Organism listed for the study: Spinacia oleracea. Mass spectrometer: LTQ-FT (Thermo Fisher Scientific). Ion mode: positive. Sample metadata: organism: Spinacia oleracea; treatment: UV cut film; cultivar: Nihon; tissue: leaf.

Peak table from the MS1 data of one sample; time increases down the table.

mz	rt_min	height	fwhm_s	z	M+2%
541.282	51.39	8.2e3	13	-	-
311.995	51.45	9.2e3	16	-	-
567.442	51.47	1.7e4	20	-	-
1193.730	51.47	1.5e4	38	-	-
921.446	51.47	9.6e3	18	-	-
236.184	51.50	2.3e4	15	-	-
614.306	51.50	1.7e4	13	-	-
552.878	51.50	1.5e4	15	-	-
502.617	51.50	1.1e4	10	-	-
394.913	51.50	9.7e3	15	-	-
425.290	51.50	9.3e3	32	-	-
601.427	51.53	2.3e4	15	1	-
619.437	51.53	1.9e4	20	1	-
880.732	51.53	1.5e4	33	1	-
617.422	51.53	1.4e4	18	1	14
460.734	51.53	9.7e3	23	-	-
552.861	51.58	1.4e4	12	-	-
789.792	51.58	1.3e4	12	-	-
898.556	51.58	9.4e3	13	1	-
460.720	51.58	9.3e3	15	-	-
614.287	51.61	1.7e4	14	-	-
691.071	51.61	1.6e4	15	-	-
394.903	51.61	1.1e4	13	-	-
311.995	51.61	1.1e4	15	-	-
425.278	51.61	9.0e3	13	-	-
614.308	51.66	1.2e4	11	-	-
921.432	51.66	8.8e3	19	-	-
350.117	51.75	1.3e4	136	-	-
691.081	51.79	1.4e4	19	-	-
552.872	51.79	1.2e4	9	-	-
1105.708	51.79	9.3e3	19	-	-
502.612	51.79	9.2e3	11	-	-
460.726	51.79	8.4e3	9	-	-
541.282	51.79	8.1e3	35	-	-
775.537	51.85	1.8e4	20	1	15
757.527	51.85	1.7e4	20	1	-
792.565	51.88	3.2e4	22	1	-
789.778	51.88	1.2e4	17	-	-
394.898	51.88	9.6e3	7	-	-
1383.815	51.88	9.2e3	19	1	40
921.402	51.88	8.9e3	19	-	-
460.714	51.88	8.9e3	9	-	-
425.275	51.88	8.6e3	7	-	-
1124.626	51.91	1.6e4	261	-	-
552.857	51.91	1.2e4	9	-	-
614.265	51.94	1.4e4	15	-	-
552.842	51.94	1.2e4	9	-	-
789.764	51.94	1.1e4	13	-	-
394.893	51.94	9.7e3	15	-	-
691.046	51.97	1.5e4	13	-	-
552.837	51.97	1.0e4	17	-	-
502.584	51.97	8.9e3	13	-	-
236.184	52.00	2.3e4	9	1	-
1465.028	52.00	1.2e4	92	-	-
425.267	52.00	8.9e3	13	-	-
1105.671	52.04	1.8e4	19	-	-
691.057	52.04	1.5e4	19	-	-
614.275	52.04	1.5e4	21	-	-
552.850	52.04	1.2e4	22	-	-
311.995	52.04	1.0e4	47	-	-
1382.067	52.04	8.9e3	17	-	-
460.705	52.04	8.6e3	15	-	-
873.582	52.07	1.1e4	106	-	-
882.766	52.10	1.2e4	87	-	-
811.921	52.13	1.5e4	96	-	-
691.070	52.13	1.4e4	11	-	-
552.864	52.13	1.2e4	23	-	-
394.905	52.13	9.8e3	37	-	-
921.427	52.13	8.9e3	11	-	-
1230.875	52.13	8.7e3	151	-	-
236.184	52.16	2.3e4	26	-	-
614.291	52.16	1.4e4	36	-	-
789.794	52.16	1.1e4	23	-	-
614.300	52.16	1.1e4	13	-	-
502.606	52.16	9.7e3	21	-	-
1382.111	52.16	9.1e3	19	-	-
1251.798	52.19	1.1e4	58	-	-
460.723	52.19	8.8e3	26	-	-
394.907	52.19	8.8e3	23	-	-
585.453	52.22	8.1e3	28	1	-
381.036	52.25	8.9e3	77	-	-
541.282	52.25	8.1e3	13	-	-
1088.641	52.32	1.6e4	32	1	-
1250.795	52.38	8.3e3	66	-	-
691.092	52.48	1.3e4	17	-	-
614.306	52.48	1.2e4	19	-	-
552.877	52.48	1.2e4	15	-	-
789.807	52.48	1.1e4	28	-	-
1251.297	52.51	1.4e4	90	-	-
1382.130	52.51	8.3e3	21	-	-
691.083	52.54	1.5e4	26	-	-
614.298	52.54	1.4e4	30	-	-
1105.714	52.54	1.0e4	26	-	-
236.184	52.60	2.5e4	19	-	-
541.282	52.60	8.3e3	51	-	-
394.915	52.60	8.1e3	28	-	-
607.257	52.67	2.8e4	13	1	-
554.177	52.67	1.7e4	9	1	-
460.728	52.70	8.4e3	15	-	-
601.427	52.73	1.3e4	30	1	-
